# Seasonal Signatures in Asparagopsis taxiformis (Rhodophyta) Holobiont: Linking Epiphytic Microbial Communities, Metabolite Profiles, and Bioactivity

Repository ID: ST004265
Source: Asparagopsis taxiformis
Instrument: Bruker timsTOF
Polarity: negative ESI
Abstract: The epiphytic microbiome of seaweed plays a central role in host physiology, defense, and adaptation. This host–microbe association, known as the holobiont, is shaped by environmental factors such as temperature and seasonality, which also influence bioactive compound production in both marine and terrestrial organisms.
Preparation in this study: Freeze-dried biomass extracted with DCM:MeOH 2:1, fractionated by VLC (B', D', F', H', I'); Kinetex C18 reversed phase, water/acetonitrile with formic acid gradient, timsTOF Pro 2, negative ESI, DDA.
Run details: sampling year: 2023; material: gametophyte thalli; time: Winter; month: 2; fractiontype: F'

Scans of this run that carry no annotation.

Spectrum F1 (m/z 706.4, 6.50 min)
{"peaks": {"126.9": 685, "126.9": 221, "228.8": 215, "250.8": 616, "252.8": 581, "292.8": 250, "372.7": 569, "372.7": 308, "374.8": 267, "384.8": 430, "386.8": 453, "450.7": 383, "452.7": 999, "454.7": 604, "626.6": 273}}

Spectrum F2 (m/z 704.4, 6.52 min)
{"peaks": {"126.9": 999, "216.8": 269, "248.8": 208, "250.8": 568, "252.7": 441, "252.8": 517, "290.8": 188, "370.7": 426, "372.8": 325, "374.7": 269, "376.7": 294, "384.8": 421, "386.8": 340, "450.7": 690, "452.7": 923, "454.7": 456, "466.7": 249}}

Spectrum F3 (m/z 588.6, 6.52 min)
{"peaks": {"126.9": 415, "250.8": 355, "346.8": 247, "346.8": 266, "348.8": 560, "386.8": 201, "424.7": 635, "426.7": 723, "427.8": 443, "428.8": 486, "429.8": 467, "430.8": 205, "506.7": 878, "508.7": 999}}

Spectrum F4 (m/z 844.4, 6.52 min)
{"peaks": {"126.9": 823, "216.8": 999, "218.8": 368, "238.8": 711, "240.9": 352, "306.8": 328, "322.8": 384, "556.6": 320, "558.6": 304}}

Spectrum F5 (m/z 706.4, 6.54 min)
{"peaks": {"126.9": 999, "248.8": 224, "250.8": 362, "252.8": 622, "292.8": 194, "370.7": 214, "372.7": 235, "372.8": 392, "386.8": 515, "450.7": 235, "452.7": 780, "464.7": 224, "548.6": 265}}

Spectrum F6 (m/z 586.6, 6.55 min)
{"peaks": {"126.9": 999, "250.8": 372, "344.8": 222, "344.8": 328, "346.8": 603, "348.8": 232, "348.8": 241, "384.8": 415, "424.7": 632, "425.8": 420, "426.7": 690, "427.8": 314, "504.7": 236, "506.7": 936, "508.7": 236, "586.6": 362}}

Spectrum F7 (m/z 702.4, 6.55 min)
{"peaks": {"126.9": 999, "174.8": 152, "212.9": 215, "250.8": 342, "304.8": 137, "372.7": 141, "450.7": 338, "452.6": 175, "452.7": 435}}

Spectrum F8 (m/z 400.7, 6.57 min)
{"peaks": {"116.9": 924, "324.9": 999}}

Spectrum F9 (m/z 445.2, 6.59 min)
{"peaks": {"119.1": 420, "126.9": 908, "277.2": 999}}

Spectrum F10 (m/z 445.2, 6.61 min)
{"peaks": {"361.0": 999, "366.9": 759}}

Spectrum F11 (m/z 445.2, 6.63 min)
{"peaks": {"126.9": 999, "138.0": 184}}

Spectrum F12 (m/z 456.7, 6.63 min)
{"peaks": {"126.9": 999, "212.9": 476, "350.9": 333}}

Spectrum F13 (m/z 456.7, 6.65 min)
{"peaks": {"126.9": 999}}

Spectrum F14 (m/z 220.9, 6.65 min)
{"peaks": {"220.9": 999}}

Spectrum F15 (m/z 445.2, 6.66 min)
{"peaks": {"126.9": 999}}

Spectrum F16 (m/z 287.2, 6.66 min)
{"peaks": {"211.2": 461, "223.2": 190, "241.2": 778, "287.2": 999}}

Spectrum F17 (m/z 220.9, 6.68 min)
{"peaks": {"118.9": 504, "220.9": 999}}

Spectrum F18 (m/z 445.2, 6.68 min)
{"peaks": {"126.9": 999}}

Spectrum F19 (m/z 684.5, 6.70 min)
{"peaks": {"126.9": 999, "228.8": 497, "432.2": 316}}

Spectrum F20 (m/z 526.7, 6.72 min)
{"peaks": {"126.9": 999}}

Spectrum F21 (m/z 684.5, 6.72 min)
{"peaks": {"126.9": 999, "186.0": 130}}

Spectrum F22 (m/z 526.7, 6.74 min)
{"peaks": {"126.9": 999, "429.1": 51}}

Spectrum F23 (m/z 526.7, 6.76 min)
{"peaks": {"126.9": 999, "276.8": 41, "285.0": 38}}

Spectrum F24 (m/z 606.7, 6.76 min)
{"peaks": {"126.9": 999}}

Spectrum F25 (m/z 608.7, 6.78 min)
{"peaks": {"126.9": 999}}

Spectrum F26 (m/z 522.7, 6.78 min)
{"peaks": {"126.9": 999, "193.1": 166, "291.8": 191}}

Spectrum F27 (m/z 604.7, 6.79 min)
{"peaks": {"126.9": 999}}

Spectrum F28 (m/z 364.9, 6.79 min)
{"peaks": {"365.2": 999}}

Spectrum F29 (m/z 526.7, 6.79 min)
{"peaks": {"126.9": 999, "160.8": 62, "160.8": 52, "240.8": 70, "252.8": 53, "287.0": 52, "440.2": 52}}

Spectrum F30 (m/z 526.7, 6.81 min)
{"peaks": {"118.0": 54, "126.9": 999, "172.0": 72, "203.0": 78, "214.8": 57, "252.8": 79, "266.9": 54, "285.0": 72, "285.0": 69, "364.9": 150, "365.9": 66}}

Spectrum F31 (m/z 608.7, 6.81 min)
{"peaks": {"126.9": 999, "299.0": 189}}

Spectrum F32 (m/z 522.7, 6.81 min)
{"peaks": {"126.9": 999, "184.8": 288, "364.9": 253}}

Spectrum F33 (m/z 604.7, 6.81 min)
{"peaks": {"126.9": 999, "180.8": 160, "369.1": 155, "461.8": 155}}

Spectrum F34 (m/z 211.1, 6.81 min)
{"peaks": {"167.1": 999}}

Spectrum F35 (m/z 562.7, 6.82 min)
{"peaks": {"110.6": 504, "126.9": 999}}

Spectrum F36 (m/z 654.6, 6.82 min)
{"peaks": {"126.9": 999}}

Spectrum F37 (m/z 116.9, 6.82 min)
{"peaks": {"116.9": 999}}

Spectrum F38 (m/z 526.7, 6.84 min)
{"peaks": {"126.9": 999, "147.0": 88, "364.9": 244}}

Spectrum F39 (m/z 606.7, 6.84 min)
{"peaks": {"126.9": 999}}

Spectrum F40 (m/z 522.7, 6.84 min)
{"peaks": {"126.9": 945, "362.9": 999}}

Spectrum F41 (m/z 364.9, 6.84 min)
{"peaks": {"305.2": 999}}

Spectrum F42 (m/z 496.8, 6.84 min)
{"peaks": {"126.9": 999, "278.9": 531, "335.0": 619, "355.0": 480, "360.9": 519, "374.9": 658, "376.9": 999}}

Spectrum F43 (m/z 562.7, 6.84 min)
{"peaks": {"126.9": 999, "390.3": 324}}

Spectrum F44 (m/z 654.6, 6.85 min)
{"peaks": {"116.9": 35, "126.9": 999, "136.9": 20, "494.8": 24}}

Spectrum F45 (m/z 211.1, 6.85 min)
{"peaks": {"167.1": 999}}

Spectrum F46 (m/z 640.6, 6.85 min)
{"peaks": {"126.9": 999, "318.8": 197, "374.8": 187, "398.8": 217, "400.8": 348, "478.7": 474, "480.7": 827, "482.7": 605, "538.3": 192, "559.2": 192, "560.7": 454, "562.6": 187}}

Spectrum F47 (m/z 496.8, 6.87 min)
{"peaks": {"115.1": 411, "171.1": 500, "219.1": 480, "278.9": 930, "279.9": 392, "280.9": 382, "307.0": 411, "335.0": 823, "337.0": 999, "358.9": 588, "360.9": 960, "362.8": 441, "378.9": 500, "414.9": 558, "416.9": 607, "417.9": 372, "496.8": 490}}

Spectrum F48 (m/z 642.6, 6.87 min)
{"peaks": {"114.9": 320, "116.9": 802, "126.9": 999, "235.1": 251, "282.1": 258, "323.9": 272, "340.8": 340, "400.8": 449, "480.7": 666, "481.7": 380, "482.7": 313, "482.7": 510, "483.7": 285, "484.7": 279, "562.6": 333, "564.6": 292}}

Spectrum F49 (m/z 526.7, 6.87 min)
{"peaks": {"126.9": 999}}

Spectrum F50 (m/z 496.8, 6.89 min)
{"peaks": {"160.8": 363, "209.3": 799, "211.0": 474, "267.0": 340, "277.9": 496, "278.9": 755, "280.9": 718, "335.0": 584, "337.0": 474, "358.9": 703, "360.9": 355, "374.9": 474, "376.9": 999, "416.9": 355}}

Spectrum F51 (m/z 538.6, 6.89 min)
{"peaks": {"126.9": 999, "414.8": 433}}

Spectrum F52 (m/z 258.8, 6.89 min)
{"peaks": {"155.1": 999}}

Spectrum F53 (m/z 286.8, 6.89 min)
{"peaks": {"118.9": 133, "181.7": 118, "183.2": 494, "184.2": 150, "211.2": 179, "223.2": 193, "241.2": 390, "258.8": 110, "287.2": 999}}

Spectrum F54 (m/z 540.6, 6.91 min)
{"peaks": {"494.7": 999}}

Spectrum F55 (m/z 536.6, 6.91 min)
{"peaks": {"102.0": 999, "326.8": 973}}

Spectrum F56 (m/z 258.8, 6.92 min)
{"peaks": {"183.2": 999, "231.9": 975}}

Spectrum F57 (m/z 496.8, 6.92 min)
{"peaks": {"126.9": 469, "187.0": 510, "219.1": 856, "267.0": 387, "278.9": 459, "291.0": 673, "295.0": 428, "335.0": 866, "337.0": 948, "360.9": 999, "374.9": 703, "376.9": 918, "416.9": 581, "418.9": 408, "494.2": 530}}

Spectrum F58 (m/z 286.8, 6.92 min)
{"peaks": {"183.2": 364, "184.2": 143, "211.2": 179, "239.2": 140, "241.2": 652, "258.8": 106, "287.2": 999}}

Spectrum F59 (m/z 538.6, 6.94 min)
{"peaks": {"126.9": 999}}

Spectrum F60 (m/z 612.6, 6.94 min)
{"peaks": {"126.9": 507, "192.9": 401, "238.8": 267, "250.8": 983, "252.8": 961, "283.8": 289, "285.8": 753, "287.8": 475, "298.8": 999, "300.6": 272, "300.8": 855, "302.8": 278, "332.7": 326, "378.7": 214, "380.7": 427, "442.6": 272, "499.5": 251, "548.8": 219}}

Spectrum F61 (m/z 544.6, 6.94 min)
{"peaks": {"126.9": 999, "467.2": 250}}

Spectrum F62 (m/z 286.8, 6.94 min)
{"peaks": {"162.0": 112, "183.2": 334, "211.2": 216, "211.2": 227, "223.2": 144, "241.2": 481, "287.2": 999}}

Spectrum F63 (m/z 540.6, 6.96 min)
{"peaks": {"126.9": 999, "170.8": 403}}

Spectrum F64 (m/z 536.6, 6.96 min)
{"peaks": {"126.9": 999, "509.2": 773}}

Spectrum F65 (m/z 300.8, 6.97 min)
{"peaks": {"163.0": 999}}

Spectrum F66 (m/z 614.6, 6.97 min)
{"peaks": {"126.9": 156, "190.9": 125, "248.8": 115, "250.8": 580, "252.8": 538, "283.8": 100, "285.8": 450, "287.8": 255, "298.8": 141, "300.8": 999, "301.8": 81, "302.8": 266, "378.7": 98, "380.7": 122, "382.7": 74, "444.6": 110, "446.6": 132, "538.6": 75}}

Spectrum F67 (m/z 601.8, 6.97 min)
{"peaks": {"116.9": 308, "126.9": 999, "146.9": 211, "222.9": 200, "242.8": 211, "252.7": 286, "254.8": 319, "302.8": 221, "380.7": 248}}

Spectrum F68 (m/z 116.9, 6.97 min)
{"peaks": {"116.9": 999}}

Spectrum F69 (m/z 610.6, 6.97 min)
{"peaks": {"126.9": 410, "206.9": 94, "240.8": 111, "248.8": 419, "250.8": 999, "252.7": 143, "252.8": 116, "283.8": 212, "285.8": 138, "298.8": 481, "300.8": 363, "376.7": 153, "378.7": 126, "442.6": 190, "444.6": 116}}

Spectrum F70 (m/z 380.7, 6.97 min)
{"peaks": {"172.8": 999}}

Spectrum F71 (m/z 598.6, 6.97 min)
{"peaks": {"126.9": 992, "250.8": 766, "252.8": 999, "275.9": 390, "332.7": 301, "362.7": 287, "380.7": 315}}

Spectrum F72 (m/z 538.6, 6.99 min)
{"peaks": {"126.9": 999, "170.8": 885, "248.7": 542}}

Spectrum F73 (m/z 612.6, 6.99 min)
{"peaks": {"126.9": 199, "190.9": 187, "192.9": 180, "248.8": 105, "250.8": 605, "252.8": 505, "283.8": 455, "285.8": 442, "285.8": 460, "287.8": 180, "298.8": 999, "300.8": 933, "302.8": 204, "302.8": 195, "330.7": 122, "378.8": 226, "380.7": 187, "444.6": 170}}

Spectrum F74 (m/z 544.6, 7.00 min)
{"peaks": {"126.9": 999, "172.8": 753, "182.8": 854}}
